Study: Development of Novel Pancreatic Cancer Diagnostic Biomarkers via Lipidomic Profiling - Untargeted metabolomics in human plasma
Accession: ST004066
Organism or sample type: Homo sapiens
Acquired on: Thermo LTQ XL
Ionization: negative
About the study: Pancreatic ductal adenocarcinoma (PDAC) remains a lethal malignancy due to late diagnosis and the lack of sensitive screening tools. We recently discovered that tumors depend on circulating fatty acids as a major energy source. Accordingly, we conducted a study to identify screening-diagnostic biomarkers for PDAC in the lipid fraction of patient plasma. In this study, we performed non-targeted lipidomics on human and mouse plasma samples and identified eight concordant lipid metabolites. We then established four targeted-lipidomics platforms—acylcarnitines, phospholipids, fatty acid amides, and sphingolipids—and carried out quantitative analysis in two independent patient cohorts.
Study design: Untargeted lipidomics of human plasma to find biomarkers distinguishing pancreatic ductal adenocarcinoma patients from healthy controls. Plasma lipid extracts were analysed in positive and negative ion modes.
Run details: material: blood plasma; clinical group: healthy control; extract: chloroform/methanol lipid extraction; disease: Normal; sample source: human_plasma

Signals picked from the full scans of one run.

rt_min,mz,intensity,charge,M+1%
10.08,249.0,1.3e5,-,-
10.08,130.0,7.5e4,-,-
10.08,103.0,7.3e4,-,-
10.08,187.1,5.4e4,-,-
10.08,201.1,4.4e4,-,-
10.08,316.9,4.4e4,-,-
10.08,159.1,3.9e4,-,-
10.08,175.0,3.5e4,-,-
10.08,157.0,3.5e4,-,-
10.08,238.9,3.2e4,-,-
10.08,243.2,2.8e4,-,-
10.08,139.0,2.3e4,-,-
10.29,831.7,5.4e4,-,-
10.34,111.0,1.9e4,-,-
10.35,857.7,1.1e5,1,46
10.35,832.7,3.1e4,-,-
10.47,129.0,1.7e4,-,-
10.50,91.0,3.6e4,-,-
10.50,344.0,1.8e4,-,-
10.58,229.2,2.6e4,-,-
10.58,215.2,2.2e4,-,-
10.58,243.2,1.9e4,-,-
10.79,666.6,6.6e4,1,49
10.84,692.6,8.8e4,1,44
10.84,682.6,4.1e4,1,61
10.84,656.6,3.0e4,-,-
10.99,243.2,2.6e4,-,-
11.00,105.0,3.4e4,-,-
11.00,157.0,3.1e4,-,-
11.00,138.0,2.3e4,-,-
11.06,238.9,3.6e4,-,-
11.06,229.2,3.1e4,-,-
11.06,215.2,2.7e4,-,-
11.06,139.0,2.6e4,-,-
11.06,170.9,2.3e4,-,-
11.06,257.2,2.2e4,-,-
11.11,227.0,2.5e4,-,-
11.17,692.6,3.7e4,-,-
11.17,243.0,2.6e4,-,-
11.31,91.0,2.9e4,-,-
11.35,159.1,3.3e4,-,-
11.35,293.2,2.2e4,-,-
11.36,131.1,2.4e4,-,-
11.38,138.0,2.5e4,-,-
11.39,845.7,4.1e4,-,-
11.49,243.2,2.4e4,-,-
11.71,105.0,4.4e4,-,-
11.83,680.6,6.1e4,-,-
11.83,670.6,5.5e4,-,-
11.84,249.0,1.8e5,-,-
11.84,316.9,7.3e4,-,-
11.84,238.9,5.7e4,-,-
11.84,243.0,3.8e4,-,-
11.93,227.0,4.2e4,-,-
11.93,306.9,3.2e4,-,-
11.93,170.9,3.1e4,-,-
12.05,103.0,1.3e5,-,-
12.05,130.0,1.2e5,-,-
12.05,139.0,3.0e4,-,-
12.05,243.2,3.0e4,-,-
12.05,215.2,2.8e4,-,-
12.31,271.2,2.1e4,-,-
12.38,91.0,3.1e4,-,-
12.42,859.7,5.2e4,1,56
12.63,187.1,4.9e4,-,-
12.63,201.1,4.1e4,-,-
12.63,159.1,3.6e4,-,-
12.63,229.2,3.4e4,-,-
12.63,215.2,2.9e4,-,-
12.63,243.2,2.8e4,-,-
12.63,257.2,2.5e4,-,-
12.70,139.0,2.2e4,-,-
12.96,694.6,1.1e5,1,44
12.96,684.6,8.2e4,1,47
12.96,711.6,3.9e4,-,-
12.96,306.9,2.8e4,-,-
13.26,119.9,2.5e4,-,-
13.42,229.2,3.0e4,-,-
13.45,187.1,4.3e4,-,-
13.45,201.1,3.3e4,-,-
13.45,159.1,3.2e4,-,-
13.45,157.0,2.8e4,-,-
13.46,145.1,3.7e4,-,-
13.77,159.1,2.5e4,-,-
14.19,139.0,2.4e4,-,-
14.54,139.0,2.7e4,-,-
14.69,384.9,2.6e4,-,-
14.97,384.9,2.4e4,-,-
15.06,119.9,3.1e4,-,-
15.27,130.9,2.7e4,-,-
15.29,145.1,2.8e4,-,-
15.37,139.0,2.8e4,-,-
15.37,384.9,2.6e4,-,-
15.62,229.2,2.2e4,-,-
15.97,384.9,2.8e4,-,-
16.20,139.0,2.2e4,-,-
17.05,147.0,1.8e5,-,-
17.05,119.9,9.0e4,-,-
17.05,139.0,4.4e4,-,-
17.05,121.9,2.8e4,-,-
17.10,228.9,2.7e4,-,-
17.18,62.0,5.4e4,-,-
17.33,306.9,7.1e4,-,-
17.33,105.0,6.9e4,-,-
17.38,384.9,6.9e4,-,-
17.39,238.9,1.1e5,-,-
17.39,170.9,6.0e4,-,-
17.40,249.0,3.7e5,-,-
17.40,316.9,1.8e5,-,-
17.44,362.9,8.0e4,-,-
17.44,378.9,6.7e4,-,-
17.45,295.0,1.3e5,-,-
17.46,227.0,3.4e5,-,-
17.50,159.0,6.4e5,1,13
17.50,148.9,1.4e5,-,-
17.50,216.9,1.0e5,-,-
17.51,288.9,2.4e5,-,-
17.51,273.0,1.3e5,-,-
17.52,304.9,1.1e5,-,-
17.55,166.9,7.3e4,-,-
17.56,191.9,9.4e4,-,-
17.70,91.0,5.7e5,-,-
17.76,141.0,6.7e4,-,-
17.98,91.0,2.0e6,-,-
17.98,147.0,2.6e5,-,-
17.98,119.9,1.5e5,-,-
17.98,62.0,1.2e5,-,-
17.98,344.0,1.1e5,-,-
18.07,91.0,5.1e5,-,-
18.15,205.0,6.2e4,-,-
18.16,91.0,9.2e5,-,-
18.24,89.0,8.6e4,-,-
18.26,91.0,1.2e6,-,-
18.34,91.0,1.1e6,-,-
18.44,91.0,9.5e5,-,-
18.57,91.0,1.2e6,-,-
18.57,89.0,1.0e5,-,-
18.61,91.0,1.5e6,-,-
18.76,205.0,6.2e4,-,-
18.86,91.0,5.8e5,-,-
19.07,91.0,7.7e5,-,-
19.07,173.1,7.8e4,-,-
19.20,205.0,5.5e4,-,-
19.26,91.0,1.1e6,-,-
19.31,157.0,6.6e4,-,-
19.46,91.0,7.5e5,-,-
19.62,147.0,5.9e4,-,-
19.70,91.0,4.8e5,-,-
19.84,91.0,7.6e5,-,-
19.94,157.0,6.0e4,-,-
